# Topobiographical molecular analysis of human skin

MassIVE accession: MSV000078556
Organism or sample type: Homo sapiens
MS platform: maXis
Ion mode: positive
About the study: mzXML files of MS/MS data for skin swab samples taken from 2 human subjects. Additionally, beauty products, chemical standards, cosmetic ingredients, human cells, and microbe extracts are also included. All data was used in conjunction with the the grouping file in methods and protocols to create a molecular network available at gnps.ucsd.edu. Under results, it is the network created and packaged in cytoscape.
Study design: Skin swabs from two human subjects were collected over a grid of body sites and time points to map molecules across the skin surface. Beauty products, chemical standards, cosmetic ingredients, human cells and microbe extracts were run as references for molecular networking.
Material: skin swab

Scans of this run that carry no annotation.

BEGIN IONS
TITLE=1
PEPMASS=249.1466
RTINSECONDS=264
249.1440 100
247.1286 55
213.1239 6
159.0758 5
187.0133 5
194.1102 5
108.9957 4
125.0956 4
151.1089 4
235.1064 4
113.0681 4
152.0758 4
189.0935 4
215.2013 4
231.1761 4
235.1307 4
123.0812 4
133.1012 4
149.0897 4
174.0673 4
209.0697 4
170.0487 4
END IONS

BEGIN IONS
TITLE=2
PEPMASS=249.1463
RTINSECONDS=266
249.1438 100
247.1288 39
178.9999 7
228.1081 7
145.0991 6
154.0904 6
232.2040 6
132.0847 5
224.1766 5
211.1345 5
213.0745 5
135.0780 5
155.1039 5
184.0911 5
203.8777 5
221.1211 5
94.0634 4
122.0708 4
165.0741 4
232.1162 4
153.0900 4
170.0979 4
END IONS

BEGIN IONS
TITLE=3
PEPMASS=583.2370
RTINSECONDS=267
583.2321 100
265.1635 70
463.1911 38
133.0862 32
523.2114 30
279.8321 27
581.3668 27
403.1687 26
302.2689 20
267.1555 20
146.0935 19
201.1274 19
314.8577 19
221.1342 19
283.1248 19
365.1347 18
295.6837 17
309.1877 17
243.1482 16
397.2376 16
102.0669 14
177.1105 14
END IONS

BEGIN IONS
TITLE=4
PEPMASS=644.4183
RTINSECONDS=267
302.2661 100
284.2563 19
266.2464 18
303.2737 17
102.0649 14
133.0851 12
185.1203 10
263.1619 10
525.9542 10
200.1281 9
236.1561 9
350.6674 9
365.1385 9
124.0826 9
161.0998 9
236.2367 9
387.8002 9
413.5085 9
541.8206 9
544.6983 9
631.5858 8
121.0997 8
END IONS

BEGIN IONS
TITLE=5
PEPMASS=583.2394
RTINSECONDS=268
583.2345 100
177.1089 28
133.0870 21
267.1546 15
166.0872 14
146.0910 13
190.1176 12
124.0779 12
581.2993 12
265.1589 12
581.3538 12
142.0950 10
105.0673 10
580.3538 9
581.2351 8
131.0858 8
307.1793 8
379.1572 8
542.3020 8
102.0664 8
185.7836 8
188.0975 8
END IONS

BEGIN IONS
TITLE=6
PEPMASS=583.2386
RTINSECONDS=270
583.2313 100
581.3566 22
267.1535 17
119.0829 13
125.0920 12
143.0856 12
580.3536 12
523.2078 11
529.3109 9
161.0806 9
581.2975 8
102.0689 8
549.2412 8
565.2918 8
133.0714 8
155.1015 8
223.9297 8
250.8222 8
397.6816 8
566.3937 8
125.0565 8
185.1312 8
END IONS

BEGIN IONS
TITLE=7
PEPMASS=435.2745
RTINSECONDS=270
435.2684 100
433.2561 45
227.1254 13
229.1406 10
245.1281 10
342.1716 10
309.1389 9
187.1112 9
217.0924 9
244.1324 9
277.1700 9
220.1319 9
263.0943 9
207.1897 8
261.1790 8
415.2205 8
107.0842 8
214.0741 8
219.0625 8
97.0563 8
119.0833 8
147.0792 8
END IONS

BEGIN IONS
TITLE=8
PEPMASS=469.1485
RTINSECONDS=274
469.1462 100
261.1045 25
245.1368 15
467.3241 14
435.2702 11
466.2433 10
262.1116 10
241.1717 10
242.1546 9
179.1042 9
298.1881 9
137.1302 8
255.1767 8
111.0812 8
184.0642 8
352.2216 8
363.1898 8
453.3110 8
133.1012 7
291.1951 7
353.1780 7
375.6658 7
END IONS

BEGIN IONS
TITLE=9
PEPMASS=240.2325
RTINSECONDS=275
240.2313 100
163.0741 40
105.0329 22
164.0755 7
183.1739 5
160.9873 4
125.0943 4
106.0379 3
232.1315 3
99.0446 2
202.1256 2
223.1221 2
172.0926 2
222.1157 2
223.1985 2
148.1203 2
107.0472 2
183.1375 2
205.1487 2
176.9276 2
189.0962 2
221.1153 2
END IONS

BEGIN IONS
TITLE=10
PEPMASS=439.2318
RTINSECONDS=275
439.2293 100
437.2749 18
436.2787 16
437.2456 12
161.1134 9
220.1467 9
423.2398 9
184.1505 8
299.1364 8
395.1760 8
130.0636 8
165.0870 8
203.1800 7
211.0682 7
135.0095 7
190.1009 7
387.2423 7
184.0723 7
357.2694 7
407.2820 7
418.2781 7
211.1289 6
END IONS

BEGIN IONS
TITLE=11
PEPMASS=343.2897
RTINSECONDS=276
240.2311 100
163.0745 65
105.0322 26
241.2350 25
164.0782 10
341.2639 6
145.0968 5
253.1451 5
242.2328 5
193.1337 4
153.0754 4
108.0865 4
313.2072 4
165.0804 3
285.2145 3
291.1850 3
204.0255 3
106.0355 3
155.1027 3
175.0682 3
191.0176 3
197.1181 3
END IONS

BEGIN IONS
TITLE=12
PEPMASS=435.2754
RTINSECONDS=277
399.2357 100
227.1241 78
400.2416 59
228.1310 54
433.2567 48
245.1350 40
433.2157 29
229.1422 27
245.0731 27
401.2381 27
227.1723 25
291.1520 24
193.1242 23
261.8929 22
125.0965 21
136.0858 21
131.0882 21
185.1123 21
246.1388 21
149.1261 20
173.1139 20
175.0234 20
END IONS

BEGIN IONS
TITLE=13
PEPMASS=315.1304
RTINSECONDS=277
149.0586 100
105.0325 52
177.0910 30
150.0606 25
313.1635 19
139.0754 10
121.1041 9
179.1027 6
215.0672 6
282.1839 6
115.0534 6
161.1311 6
276.1284 6
295.2421 6
299.1227 6
153.0926 6
161.0504 6
107.0498 6
119.0150 6
279.1596 6
298.0474 6
100.0762 5
END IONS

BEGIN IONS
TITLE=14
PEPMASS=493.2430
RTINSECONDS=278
493.2392 100
273.1682 16
491.2459 12
491.2878 11
175.1129 10
125.0951 10
225.1124 8
401.2158 8
490.2459 8
107.0843 8
491.3321 8
455.2591 7
210.1363 7
249.1070 7
402.2104 7
243.0913 7
269.1462 6
435.1926 6
341.1721 6
457.2999 6
137.0640 6
159.1185 6
END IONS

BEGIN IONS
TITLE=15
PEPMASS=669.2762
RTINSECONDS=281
669.2730 100
105.0682 13
353.1873 12
390.4275 11
666.4276 11
617.3812 10
544.9438 10
338.1085 10
389.1910 9
208.0518 9
377.2392 9
667.3569 9
128.0555 8
131.0857 8
155.0864 8
279.1625 8
371.2049 8
447.1263 8
454.7085 8
142.0735 8
178.0716 8
192.0987 8
END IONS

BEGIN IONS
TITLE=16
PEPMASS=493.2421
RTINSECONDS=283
493.2393 100
491.2627 10
127.1103 7
143.1064 7
151.1163 6
107.0847 6
467.7914 6
199.0215 6
178.9963 5
223.1687 5
231.1329 5
335.2416 5
359.2638 5
491.3292 5
91.0529 5
223.0915 5
161.0932 5
176.1166 5
223.1450 5
397.2932 5
429.3312 5
457.2723 5
END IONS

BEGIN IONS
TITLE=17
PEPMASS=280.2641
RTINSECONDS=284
280.2629 100
278.1748 27
263.1586 13
265.1396 13
262.1439 10
278.2487 10
239.0830 10
262.1922 10
135.0811 9
167.0687 9
261.2162 9
107.0719 9
184.0696 9
275.1118 9
107.0452 9
108.0761 9
123.0790 9
214.1323 9
159.0784 8
229.1424 8
230.1034 8
269.1038 8
END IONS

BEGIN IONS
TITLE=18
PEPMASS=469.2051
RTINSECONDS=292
469.2023 100
409.1835 19
105.0693 9
233.0792 7
467.3057 6
91.0522 6
261.1153 5
424.7790 5
147.1163 5
351.2224 5
193.1226 5
290.1274 5
310.1185 5
148.1169 4
209.0081 4
295.1849 4
356.1279 4
111.0414 4
413.2961 4
183.1402 4
197.0686 4
223.1331 4
END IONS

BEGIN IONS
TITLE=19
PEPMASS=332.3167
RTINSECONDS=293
149.0588 100
332.3145 71
105.0320 29
150.0593 15
270.2753 8
151.1138 8
108.9978 8
155.1077 8
266.2200 7
149.1310 5
193.1226 5
258.1643 5
277.2230 5
173.1129 5
240.1077 5
250.2243 5
295.1814 5
159.1009 5
187.1546 5
323.6870 5
167.1034 4
187.0567 4
END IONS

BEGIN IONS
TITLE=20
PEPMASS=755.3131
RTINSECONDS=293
755.3091 100
195.1152 14
753.4487 13
753.4005 12
515.2237 9
141.0723 9
365.1331 8
105.0703 8
121.0647 8
455.1989 8
507.4756 8
554.2755 7
181.1038 7
519.9666 7
129.0927 7
197.0942 7
674.3101 7
215.1692 7
375.2227 7
501.2471 7
724.6861 7
119.0830 6
END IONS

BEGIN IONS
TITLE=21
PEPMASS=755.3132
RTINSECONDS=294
755.3054 100
131.0822 21
93.0689 17
433.2316 15
462.0967 15
91.0521 14
253.1588 14
615.2815 14
337.0980 14
455.2052 14
431.2366 13
143.0860 13
365.1303 12
457.2435 12
195.1135 11
254.1678 11
155.1163 11
273.1072 11
753.3975 11
111.0666 10
205.1230 10
331.9192 10
END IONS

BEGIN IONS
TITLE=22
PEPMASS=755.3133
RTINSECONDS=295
755.3076 100
365.1347 15
167.0821 9
195.1145 9
221.1152 7
133.0989 6
323.1792 6
239.1290 5
412.2198 5
253.1571 5
469.4741 5
674.3068 5
105.0702 4
168.0866 4
180.0950 4
417.1875 4
444.2473 4
475.0215 4
689.4065 4
321.1902 4
247.1548 4
305.1726 4
END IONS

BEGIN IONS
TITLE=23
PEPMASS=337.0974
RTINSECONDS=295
335.2175 100
335.1779 43
123.0789 25
303.1579 18
167.0700 17
173.1321 17
125.0920 16
255.9457 16
99.0782 15
152.1518 15
215.0875 15
217.1714 15
272.0731 15
147.0719 14
203.1034 14
261.2111 14
303.2318 14
137.0593 14
145.0991 14
301.1616 14
304.1534 14
111.0058 13
END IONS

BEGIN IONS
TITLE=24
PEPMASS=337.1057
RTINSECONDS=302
337.1044 100
335.2184 11
275.1660 5
239.9674 4
229.1213 4
302.2427 3
305.1183 3
111.0771 3
157.0139 3
292.1527 3
331.1952 3
235.1491 3
263.1911 3
271.1788 3
215.0730 3
256.1208 3
318.2093 3
335.2635 3
109.0684 3
193.1254 3
267.0498 3
274.1301 3
END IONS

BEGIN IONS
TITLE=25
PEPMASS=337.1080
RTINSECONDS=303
335.1787 100
335.2177 98
205.0974 52
139.0753 51
221.0857 49
149.0533 44
295.1951 43
299.1673 43
159.1410 41
175.9214 41
181.0850 41
299.0848 39
128.0782 38
161.1286 38
112.9983 36
147.0623 36
199.1505 36
279.2094 36
152.1052 34
153.0212 34
153.0778 34
157.1010 34
END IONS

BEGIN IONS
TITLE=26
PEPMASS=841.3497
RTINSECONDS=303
841.3436 100
155.0834 12
115.0512 8
268.2564 8
131.0905 8
221.1291 7
157.1035 7
837.4025 7
400.2152 7
143.0922 6
161.0604 6
249.1248 6
271.1272 6
339.8733 6
481.0726 6
541.2462 6
616.0389 6
222.1275 6
437.2147 6
464.2892 6
696.2411 6
737.8904 6
END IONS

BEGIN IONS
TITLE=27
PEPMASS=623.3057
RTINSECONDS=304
623.3025 100
621.3816 11
337.1005 8
125.0943 7
227.1244 7
261.1032 7
271.0861 7
123.0812 6
621.3138 6
211.0932 6
380.2422 6
97.1033 5
91.0548 5
365.1308 5
94.0731 5
107.0862 5
209.0454 5
328.1519 5
105.0674 5
111.0750 5
125.0609 5
227.0714 5
END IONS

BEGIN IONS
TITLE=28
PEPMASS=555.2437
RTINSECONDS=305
555.2394 100
521.3415 10
495.2142 10
131.0860 8
118.0734 8
145.0992 7
225.1214 7
227.1243 7
552.3237 7
227.1634 7
496.2301 7
505.3239 7
553.3410 7
91.0529 6
261.1033 6
107.0863 6
293.2150 6
117.0667 6
132.0894 6
143.0826 6
143.1112 6
251.1515 6
END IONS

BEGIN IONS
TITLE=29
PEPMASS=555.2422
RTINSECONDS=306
555.2392 100
131.0842 14
227.1254 14
495.2221 13
537.3353 9
117.0688 8
553.2903 8
173.1307 8
245.1378 7
540.3099 7
215.1458 7
539.3523 7
553.3324 6
293.2021 6
129.0769 5
261.1031 5
359.2449 5
538.3140 5
413.2822 5
521.3466 5
383.7197 5
137.1175 5
END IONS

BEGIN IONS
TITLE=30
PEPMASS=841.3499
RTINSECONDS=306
841.3469 100
279.1746 19
95.0474 13
361.1770 12
423.2025 12
661.2778 11
117.0676 11
221.1306 11
497.2433 9
839.7941 9
234.1258 9
542.2415 9
131.0828 9
602.2703 9
730.2736 8
187.1003 8
421.2012 8
132.0665 8
645.0574 8
192.0922 7
351.2112 7
469.3019 7
END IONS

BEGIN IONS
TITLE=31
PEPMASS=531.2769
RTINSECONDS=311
119.0846 100
531.2714 25
263.1272 21
133.0632 13
120.0876 12
397.1994 9
411.1799 6
307.1153 5
235.1462 5
217.1258 4
264.1290 4
243.0983 4
117.0699 4
105.0671 3
107.0845 3
135.0790 3
412.1823 3
115.0528 3
103.0521 2
136.0834 2
END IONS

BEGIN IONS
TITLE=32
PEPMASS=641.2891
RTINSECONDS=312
641.2803 100
227.0579 30
245.0669 24
263.0793 15
639.3904 11
171.1002 10
227.1250 8
319.1051 8
209.0482 8
301.1011 8
337.1059 7
621.3992 7
246.0620 7
639.3260 7
201.8671 7
338.2037 7
471.2015 7
217.0663 6
225.1473 6
247.0722 6
402.8802 6
129.0689 6
END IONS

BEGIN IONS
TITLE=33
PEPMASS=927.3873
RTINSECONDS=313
927.3793 100
923.0095 50
924.0107 18
567.2565 11
321.9255 10
207.1147 10
219.1135 9
131.0875 9
129.0681 9
161.0948 8
627.2970 8
193.0992 8
155.0816 8
105.0681 7
210.9180 7
225.1302 7
925.4872 7
205.0972 7
342.9153 7
247.1426 7
365.2096 7
247.9338 7
END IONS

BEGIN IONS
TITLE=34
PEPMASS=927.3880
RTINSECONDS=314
927.3824 100
923.0126 60
924.0110 28
306.1894 15
305.1888 14
567.2571 14
155.0851 12
687.3008 12
117.0724 11
688.3101 11
924.4285 10
790.9927 10
678.9770 10
177.0545 9
143.0865 9
248.9146 9
181.1003 8
107.0492 8
320.9137 8
454.9522 8
185.0938 8
925.3674 8
END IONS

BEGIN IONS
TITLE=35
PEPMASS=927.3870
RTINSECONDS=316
927.3848 100
923.0169 56
924.0157 34
627.2791 23
365.2075 19
567.2556 16
147.0744 13
679.9657 13
131.0855 13
105.0677 12
143.0834 12
687.2894 12
216.0917 11
568.2570 11
222.1334 11
145.1000 10
387.1975 10
207.1110 10
425.2148 10
328.9628 9
447.2148 9
790.9594 9
END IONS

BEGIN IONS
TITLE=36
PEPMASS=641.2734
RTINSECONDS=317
641.2773 100
107.0842 12
639.3518 11
157.0985 8
199.1485 8
128.0611 8
145.0992 8
119.0836 7
227.1274 7
403.2476 7
638.3117 7
331.1786 6
581.3914 6
345.2382 6
221.1182 5
295.0345 5
396.2200 5
402.1903 5
555.3478 5
171.1168 5
234.0832 5
387.2523 5
END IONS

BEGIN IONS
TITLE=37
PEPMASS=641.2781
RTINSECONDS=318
641.2760 100
129.0666 15
105.0678 9
144.0928 9
281.1396 9
127.0722 8
638.3158 8
581.2596 7
117.0646 7
157.1002 6
191.1166 6
133.0981 6
522.3224 6
103.0475 5
153.0951 5
245.0654 5
254.1425 5
561.2296 5
639.3425 5
91.0511 5
289.1429 5
365.1287 5
END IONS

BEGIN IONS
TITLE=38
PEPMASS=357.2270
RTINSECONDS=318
163.0729 100
105.0320 40
355.2149 13
355.2769 12
258.1357 11
213.1079 10
133.0990 9
157.0812 9
211.0250 9
277.1801 9
286.1420 9
98.9774 8
152.0710 8
223.1124 8
277.2231 8
280.0340 8
338.2700 8
99.0427 8
145.0202 8
172.0979 8
121.1019 8
135.0396 8
END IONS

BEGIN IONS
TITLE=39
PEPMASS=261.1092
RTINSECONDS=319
261.1087 100
185.1507 12
91.0549 8
132.9752 7
208.1382 6
238.1004 6
130.0546 6
165.0896 6
241.0502 6
244.1947 6
245.1432 6
205.0833 6
257.1178 6
135.0789 5
93.0654 5
204.1448 5
215.0598 5
END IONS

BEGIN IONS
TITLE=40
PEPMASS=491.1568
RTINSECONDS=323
334.0955 100
475.1053 13
149.0588 12
105.0326 11
335.0974 8
371.0780 5
476.1075 3
267.0530 3
336.0899 2
249.0425 2
END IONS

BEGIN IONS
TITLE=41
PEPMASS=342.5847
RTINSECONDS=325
163.0742 100
105.0329 54
164.0778 18
283.0249 13
149.0585 13
340.1129 12
106.0346 10
267.0136 7
340.2755 7
323.2688 7
341.0766 7
280.2611 6
327.2481 6
325.2462 6
285.0176 6
265.0099 5
236.1807 5
307.2345 5
226.9822 5
258.0814 5
280.1570 5
160.0805 5
END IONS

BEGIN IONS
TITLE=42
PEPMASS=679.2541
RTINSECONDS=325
365.1342 100
337.1022 58
366.1396 19
338.1048 7
339.1072 3
249.1363 3
131.0882 3
189.1236 3
367.1436 3
401.2341 3
137.0803 3
153.0901 3
365.2303 3
475.2039 3
652.0396 3
150.0623 3
221.1360 3
243.0959 3
475.1735 3
164.0821 3
177.1154 3
209.1275 3
END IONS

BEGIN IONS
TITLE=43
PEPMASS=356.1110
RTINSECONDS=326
149.0580 100
163.0710 14
356.1117 14
105.0329 13
354.0876 9
315.0466 7
91.0539 6
170.0954 6
116.0279 6
172.1135 6
292.2308 6
307.1602 6
249.0464 5
270.1288 5
286.1049 5
179.0043 5
241.1039 5
353.1290 5
250.0483 5
251.0585 5
263.1331 5
271.1428 5
END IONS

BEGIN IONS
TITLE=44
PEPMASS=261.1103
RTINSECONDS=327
261.1089 100
259.2812 36
126.0992 19
225.1829 12
259.0919 9
167.1369 8
151.0479 8
91.0548 8
107.0843 8
147.1130 7
105.0317 7
245.2139 7
105.0674 6
106.0765 6
121.1019 6
141.1250 6
219.2096 6
241.2714 6
161.0100 6
205.0519 6
222.0594 6
117.0925 6
END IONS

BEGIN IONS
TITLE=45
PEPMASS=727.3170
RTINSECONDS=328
727.3125 100
171.1159 14
117.0665 12
133.0997 9
285.1858 9
411.2336 9
141.0895 8
155.0812 8
105.0735 7
225.1654 7
667.2849 6
156.1008 6
183.1166 6
337.0979 6
143.0880 6
429.2322 6
401.2578 5
594.8622 5
707.4302 5
723.3399 5
125.0591 5
387.2053 5
END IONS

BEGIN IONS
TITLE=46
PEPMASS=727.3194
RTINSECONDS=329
727.3133 100
337.0988 37
143.0847 21
725.4421 19
489.1512 17
155.0877 14
361.1955 13
480.7757 13
711.3778 13
151.0819 12
263.0747 12
519.3226 12
186.1495 11
524.2469 11
131.0820 10
401.2057 10
441.1683 10
517.2994 10
117.0675 10
119.0865 10
165.0868 10
171.0794 10
END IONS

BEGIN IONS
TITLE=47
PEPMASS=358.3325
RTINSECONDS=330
163.0743 100
322.3056 29
105.0322 25
256.2585 6
292.2994 6
323.3089 6
239.2321 5
356.2839 5
327.2558 5
109.0980 4
235.0880 4
205.1201 4
245.1274 4
149.0896 3
164.0772 3
298.1090 3
128.9707 3
163.1400 3
356.3566 3
142.0049 3
143.0849 3
173.1269 3
END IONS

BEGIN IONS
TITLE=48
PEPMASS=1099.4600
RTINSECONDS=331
1099.4528 100
799.3500 21
141.0679 15
739.3312 13
919.3973 12
167.0867 12
143.0843 11
417.2436 11
979.4154 11
245.1287 10
135.0788 9
145.0992 9
1040.4246 9
860.3745 9
980.4493 9
478.2555 8
575.2955 8
859.3666 8
131.0865 8
285.1641 8
800.3431 8
620.2858 8
END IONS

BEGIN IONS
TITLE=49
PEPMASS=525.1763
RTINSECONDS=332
525.1719 100
211.1664 10
360.2740 9
109.0642 7
221.1567 7
107.0842 6
267.1505 6
435.3183 5
281.2695 5
489.3124 5
117.0946 5
135.1158 5
213.1152 5
195.1698 5
361.2298 5
367.2476 5
368.1702 5
523.2238 5
191.0725 5
437.3519 5
454.3530 5
199.1674 4
END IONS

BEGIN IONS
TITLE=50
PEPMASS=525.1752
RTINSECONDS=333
525.1714 100
522.3475 5
272.2143 3
506.3522 3
409.1567 3
111.0741 3
489.3584 3
391.2888 3
239.1607 3
393.2379 3
147.1217 3
149.0932 3
259.1716 3
281.1762 3
284.1310 3
298.2019 3
498.6955 3
155.1015 2
311.2504 2
493.2773 2
505.3506 2
97.0642 2
END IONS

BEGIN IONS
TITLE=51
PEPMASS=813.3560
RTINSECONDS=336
813.3481 100
453.2288 17
251.1795 11
125.0587 8
185.1322 8
117.0710 7
503.3413 7
574.2687 7
173.1269 6
809.3911 6
209.1301 6
109.1037 6
156.0959 6
161.0983 6
797.4792 6
183.1294 5
143.0886 5
272.1749 5
512.3569 5
564.3610 5
389.2189 5
734.3609 5
END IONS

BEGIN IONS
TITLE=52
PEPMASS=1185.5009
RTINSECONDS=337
1185.4907 100
885.3860 30
1125.4618 30
1005.4330 25
946.4106 23
765.3326 22
705.3206 21
945.4094 21
826.3583 19
1182.5325 19
825.3571 19
1066.4644 18
1065.4559 18
647.3065 17
766.3354 17
1006.4247 16
157.1001 16
143.0857 14
444.2684 14
645.3124 14
1126.4655 14
255.1131 13
END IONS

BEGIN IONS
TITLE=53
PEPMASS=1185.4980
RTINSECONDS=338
1185.4951 100
705.3312 22
1065.4517 13
946.4037 12
1005.4301 10
885.3962 10
1125.4708 10
945.4034 9
383.2318 9
195.1163 8
263.1491 8
563.2998 8
217.1167 7
1066.4498 7
1183.5387 7
1126.4744 7
259.1481 7
443.2632 7
766.3464 7
826.3688 7
249.1594 7
1181.5446 7
END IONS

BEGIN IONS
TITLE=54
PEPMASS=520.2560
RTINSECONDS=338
163.0737 100
117.0898 46
105.0334 30
164.0784 26
184.0731 14
433.2014 14
104.1056 13
265.1083 12
369.1363 12
221.1157 12
518.3270 12
210.1536 11
502.3307 10
106.0344 10
167.0675 10
337.2029 9
377.2474 9
221.1559 9
223.0975 9
315.1842 9
504.2321 9
109.1000 9
END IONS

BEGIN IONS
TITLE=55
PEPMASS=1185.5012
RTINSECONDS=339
1185.4894 100
1065.4489 18
765.3417 13
1005.4304 13
1125.4794 13
885.3950 13
1066.4552 13
886.3920 10
193.1018 10
1181.5436 10
946.4117 10
1006.4374 9
945.4133 8
503.2759 8
645.3172 8
195.1115 8
205.0993 8
129.0653 8
145.1027 7
157.1002 7
131.0827 7
563.2982 7
END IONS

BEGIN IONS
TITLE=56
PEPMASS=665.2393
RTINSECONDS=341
351.1197 100
337.1021 56
352.1195 39
365.1320 23
338.1052 22
205.1173 11
353.1205 9
244.1324 7
255.2148 7
393.1905 7
225.0587 7
485.3160 7
304.2020 7
483.2204 7
661.4447 7
164.0769 6
197.0100 6
198.0159 6
311.1697 6
359.1319 6
405.2226 6
415.2367 6
END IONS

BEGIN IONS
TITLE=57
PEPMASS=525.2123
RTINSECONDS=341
525.2086 100
347.1803 12
213.1113 11
163.0810 10
369.1894 9
442.2090 8
523.3193 8
505.3379 8
105.0327 7
169.0494 7
270.1582 7
273.2201 7
516.1293 7
95.0804 6
129.0859 6
276.1251 6
293.1729 6
507.4980 6
508.0026 6
439.3415 6
522.7766 6
109.0289 6
END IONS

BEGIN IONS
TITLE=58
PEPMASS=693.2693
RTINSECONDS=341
365.1358 100
351.1176 82
133.1035 19
352.1229 18
105.0327 15
691.4075 14
381.1106 11
364.2248 11
691.3685 11
135.0795 11
378.2327 11
171.1107 10
193.1060 10
585.3481 10
238.1094 10
491.7361 10
115.0725 9
164.0693 9
175.1023 9
213.1086 9
223.1258 9
261.1051 9
END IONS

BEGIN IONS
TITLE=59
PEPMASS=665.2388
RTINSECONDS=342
351.1176 100
337.1044 67
352.1226 25
338.1054 17
663.4102 8
353.1223 7
169.0986 7
365.1315 6
301.0894 6
366.1413 6
627.3824 6
495.3213 5
631.3387 5
553.2512 5
647.8329 5
453.2477 5
521.1734 5
240.9064 5
341.1905 5
399.2396 5
528.2688 5
646.0226 5
END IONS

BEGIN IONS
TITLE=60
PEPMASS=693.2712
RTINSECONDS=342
365.1339 100
351.1179 76
352.1230 36
366.1361 35
349.1949 12
367.1399 10
691.3939 9
107.0843 8
677.4333 8
481.2778 7
353.1212 6
351.1741 6
229.0702 6
105.0348 6
134.0687 6
196.1265 6
241.1525 6
283.1199 6
286.1823 6
526.2327 6
243.2821 5
323.1580 5
END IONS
